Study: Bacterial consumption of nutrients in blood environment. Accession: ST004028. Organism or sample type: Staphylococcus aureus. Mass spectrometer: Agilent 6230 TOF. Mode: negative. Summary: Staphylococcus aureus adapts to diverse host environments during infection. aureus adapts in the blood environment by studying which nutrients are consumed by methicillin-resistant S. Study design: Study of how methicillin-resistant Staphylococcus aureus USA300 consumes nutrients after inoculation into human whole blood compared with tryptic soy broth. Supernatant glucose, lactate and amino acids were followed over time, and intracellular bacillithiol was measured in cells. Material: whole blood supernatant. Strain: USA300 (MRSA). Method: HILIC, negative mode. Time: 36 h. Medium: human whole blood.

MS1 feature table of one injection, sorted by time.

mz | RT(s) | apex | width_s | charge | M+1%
258.920 | 1240 | 1.2e4 | 66 | - | -
128.974 | 1240 | 1.1e4 | 12 | - | -
413.905 | 1240 | 8.3e3 | 15 | - | -
344.989 | 1240 | 7.8e3 | 43 | - | -
500.853 | 1240 | 7.8e3 | 26 | - | -
211.948 | 1241 | 1.1e4 | 6 | - | -
290.930 | 1242 | 1.3e4 | 59 | - | -
486.869 | 1242 | 1.2e4 | 360 | - | -
338.895 | 1243 | 8.6e3 | 44 | - | -
250.953 | 1243 | 7.6e3 | 8 | - | -
206.960 | 1243 | 7.3e3 | 17 | - | -
284.938 | 1244 | 1.3e4 | 25 | - | -
590.801 | 1244 | 7.3e3 | 185 | - | -
266.969 | 1244 | 7.2e3 | 11 | - | -
524.827 | 1244 | 6.9e3 | 10 | - | -
644.835 | 1245 | 8.6e3 | 38 | - | -
257.937 | 1245 | 7.7e3 | 8 | - | -
250.949 | 1245 | 6.6e3 | 12 | - | -
1038.004 | 1246 | 8.4e3 | 53 | - | -
258.922 | 1247 | 8.6e3 | 8 | - | -
322.917 | 1248 | 6.7e3 | 11 | - | -
160.972 | 1250 | 9.8e3 | 65 | - | -
283.937 | 1250 | 8.9e3 | 83 | - | -
482.835 | 1251 | 7.5e3 | 39 | - | -
336.918 | 1252 | 9.4e3 | 14 | - | -
1022.574 | 1252 | 8.4e3 | 9 | - | -
265.946 | 1252 | 6.7e3 | 18 | - | -
306.930 | 1253 | 7.2e3 | 13 | - | -
340.910 | 1253 | 6.6e3 | 10 | - | -
516.840 | 1253 | 6.5e3 | 31 | - | -
294.910 | 1254 | 1.7e4 | 75 | - | -
452.861 | 1254 | 9.9e3 | 65 | - | -
464.846 | 1254 | 9.3e3 | 199 | - | -
368.900 | 1255 | 1.4e4 | 24 | - | -
360.901 | 1255 | 1.2e4 | 25 | - | -
552.855 | 1255 | 7.9e3 | 8 | - | -
514.841 | 1255 | 6.6e3 | 50 | - | -
128.976 | 1257 | 1.3e4 | 19 | - | -
460.858 | 1257 | 7.0e3 | 28 | - | -
246.941 | 1257 | 6.6e3 | 34 | - | -
